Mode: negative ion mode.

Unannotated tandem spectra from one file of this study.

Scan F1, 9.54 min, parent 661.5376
202.0788 [3391] / 661.5373 [9999]

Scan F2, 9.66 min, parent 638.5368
638.5369 [9999]

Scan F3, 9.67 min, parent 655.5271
202.0788 [9999] / 203.0816 [1687]

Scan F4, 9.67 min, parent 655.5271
202.0788 [9999] / 203.0828 [1680]

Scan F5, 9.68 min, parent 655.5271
202.0788 [8944] / 203.0821 [1372] / 655.5268 [9999]

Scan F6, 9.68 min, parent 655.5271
202.0788 [9247] / 655.5260 [9999]

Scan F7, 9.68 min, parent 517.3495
89.0244 [507] / 115.9207 [589] / 120.0316 [514] / 126.9647 [587] / 132.8679 [458] /
144.9234 [400] / 145.9630 [1915] / 146.9659 [640] / 179.0561 [544] / 181.0717 [523] /
202.0788 [9999] / 203.0821 [1610]

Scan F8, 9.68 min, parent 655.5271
202.0788 [9999] / 203.0820 [1490]

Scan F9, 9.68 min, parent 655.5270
202.0788 [8412] / 203.0817 [1127] / 655.5265 [9999]

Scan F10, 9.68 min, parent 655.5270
202.0788 [9311] / 655.5269 [9999]

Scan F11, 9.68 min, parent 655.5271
655.5272 [9999]

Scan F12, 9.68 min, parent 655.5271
202.0788 [6957] / 203.0826 [972] / 655.5272 [9999]

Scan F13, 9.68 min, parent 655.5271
202.0788 [7670] / 203.0824 [1164] / 655.5265 [9999]

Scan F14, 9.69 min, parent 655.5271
202.0788 [9999] / 203.0823 [1227] / 655.5272 [8183]

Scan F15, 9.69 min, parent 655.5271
202.0788 [3857] / 655.5270 [9999]

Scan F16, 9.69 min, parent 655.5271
202.0788 [6674] / 655.5281 [9999]

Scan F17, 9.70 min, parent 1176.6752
1176.6752 [9999]

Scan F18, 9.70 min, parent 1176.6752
152.9958 [1057] / 279.2328 [3127] / 280.2363 [142] / 411.1318 [234] / 415.2250 [342] /
695.4657 [1372] / 966.5862 [180] / 1107.6051 [1003] / 1108.6079 [171] / 1176.6770 [9999]

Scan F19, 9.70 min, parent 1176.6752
152.9959 [965] / 279.2329 [2893] / 415.2252 [338] / 695.4657 [1251] / 1107.6051 [1005] /
1176.6768 [9999]

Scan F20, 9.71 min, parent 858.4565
152.9960 [9999] / 789.3865 [4262] / 858.4567 [7079]

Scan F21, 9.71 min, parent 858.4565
152.9960 [9999] / 789.3865 [4001] / 858.4566 [6586]

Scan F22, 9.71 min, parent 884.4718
884.4719 [9999]

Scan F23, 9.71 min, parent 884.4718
96.9697 [663] / 152.9960 [9999] / 435.2519 [704] / 815.4014 [4167] / 884.4717 [7074]

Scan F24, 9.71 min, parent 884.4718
152.9961 [9999] / 815.4021 [3869] / 884.4724 [6367]

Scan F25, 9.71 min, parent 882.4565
152.9961 [9999] / 813.3868 [3962] / 882.4567 [6240]

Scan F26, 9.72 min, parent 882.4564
98.0521 [511] / 152.9961 [3361] / 379.1427 [367] / 433.2360 [556] / 637.3025 [298] /
813.3865 [2109] / 814.3875 [265] / 882.4571 [9999]

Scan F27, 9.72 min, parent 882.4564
98.0521 [516] / 152.9960 [3847] / 433.2360 [601] / 813.3864 [2158] / 882.4570 [9999]

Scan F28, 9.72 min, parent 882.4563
98.0521 [510] / 152.9961 [3440] / 433.2364 [521] / 813.3863 [2181] / 882.4571 [9999]

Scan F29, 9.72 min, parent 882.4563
98.0522 [513] / 152.9961 [3808] / 433.2363 [564] / 813.3867 [2131] / 882.4576 [9999]

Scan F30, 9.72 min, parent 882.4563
152.9960 [3637] / 813.3861 [2165] / 882.4567 [9999]

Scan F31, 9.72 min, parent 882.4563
152.9961 [3515] / 813.3863 [2189] / 882.4568 [9999]

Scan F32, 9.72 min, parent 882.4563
152.9961 [3559] / 813.3864 [2219] / 882.4568 [9999]

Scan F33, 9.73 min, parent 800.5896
800.5897 [9999]

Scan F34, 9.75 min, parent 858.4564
80.0016 [470] / 100.9337 [530] / 115.9208 [887] / 120.0316 [618] / 126.9646 [669] /
144.9234 [493] / 145.9630 [2308] / 146.9660 [1525] / 202.0788 [9999] / 203.0821 [1705] /
638.5367 [629] / 655.5270 [2641] / 656.5303 [1113] / 678.4952 [987] / 679.4987 [426] /
731.6159 [596] / 817.5797 [461] / 858.4564 [1456]

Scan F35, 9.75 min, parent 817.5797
817.5797 [9999]

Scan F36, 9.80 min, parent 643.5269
202.0788 [9999] / 643.5289 [8066]

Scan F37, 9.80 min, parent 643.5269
643.5286 [9999]

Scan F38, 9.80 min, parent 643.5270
202.0788 [9999] / 203.0821 [1727]

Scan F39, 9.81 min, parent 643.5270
202.0788 [9999] / 203.0821 [1160] / 643.5273 [9662]

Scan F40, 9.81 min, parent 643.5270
643.5263 [9999]

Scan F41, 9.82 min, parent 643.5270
643.5271 [9999]

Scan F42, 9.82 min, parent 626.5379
626.5376 [9999]

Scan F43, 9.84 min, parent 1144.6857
1144.6858 [9999]

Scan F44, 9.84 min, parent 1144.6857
152.9961 [3137] / 176.0355 [382] / 202.0512 [435] / 279.2333 [7338] / 280.2369 [315] /
310.0724 [329] / 379.1426 [435] / 415.2263 [316] / 695.4666 [725] / 899.5314 [368] /
931.5218 [334] / 1075.6168 [4487] / 1076.6146 [673] / 1144.6876 [9999]

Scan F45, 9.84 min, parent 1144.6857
152.9960 [3042] / 176.0354 [409] / 202.0511 [439] / 279.2332 [6991] / 379.1428 [465] /
415.2256 [355] / 695.4667 [745] / 931.5237 [369] / 1075.6163 [4411] / 1076.6158 [725] /
1144.6873 [9999]

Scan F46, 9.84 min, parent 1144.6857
152.9960 [3139] / 279.2330 [7055] / 695.4659 [758] / 1075.6157 [4548] / 1076.6138 [663] /
1144.6869 [9999]

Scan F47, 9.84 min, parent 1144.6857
152.9959 [3427] / 279.2329 [7753] / 695.4656 [766] / 1075.6155 [4729] / 1076.6139 [765] /
1144.6863 [9999]

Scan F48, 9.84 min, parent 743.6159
743.6158 [9999]

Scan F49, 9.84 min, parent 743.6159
202.0788 [2057] / 743.6165 [9999]

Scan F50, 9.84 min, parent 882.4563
882.4564 [9999]

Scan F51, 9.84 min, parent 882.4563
98.0521 [514] / 152.9961 [3747] / 202.0788 [259] / 379.1424 [413] / 433.2357 [574] /
637.3027 [448] / 813.3865 [2223] / 814.3879 [267] / 882.4572 [9999]

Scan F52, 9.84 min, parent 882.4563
152.9961 [3479] / 813.3867 [2169] / 882.4573 [9999]

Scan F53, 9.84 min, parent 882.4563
152.9961 [3603] / 813.3864 [2247] / 882.4573 [9999]

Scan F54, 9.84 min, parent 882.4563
152.9961 [3713] / 813.3863 [2441] / 882.4572 [9999]

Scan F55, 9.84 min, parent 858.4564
858.4565 [9999]

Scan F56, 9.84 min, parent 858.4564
152.9958 [3652] / 202.0512 [175] / 202.0788 [272] / 255.2322 [157] / 310.0717 [153] /
379.1416 [416] / 409.2357 [628] / 613.3021 [421] / 789.3857 [2059] / 790.3883 [212] /
858.4562 [9999]

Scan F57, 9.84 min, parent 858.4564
152.9962 [3884] / 202.0788 [228] / 379.1432 [401] / 409.2365 [624] / 613.3032 [425] /
789.3876 [2109] / 790.3910 [241] / 858.4580 [9999]

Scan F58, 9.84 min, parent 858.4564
152.9961 [4028] / 379.1423 [378] / 409.2361 [670] / 613.3029 [422] / 789.3870 [2242] /
858.4576 [9999]

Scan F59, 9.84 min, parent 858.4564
152.9962 [3545] / 409.2363 [658] / 789.3872 [2307] / 858.4580 [9999]

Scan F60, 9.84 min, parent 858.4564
152.9961 [3527] / 409.2362 [525] / 789.3869 [2042] / 858.4581 [9999]
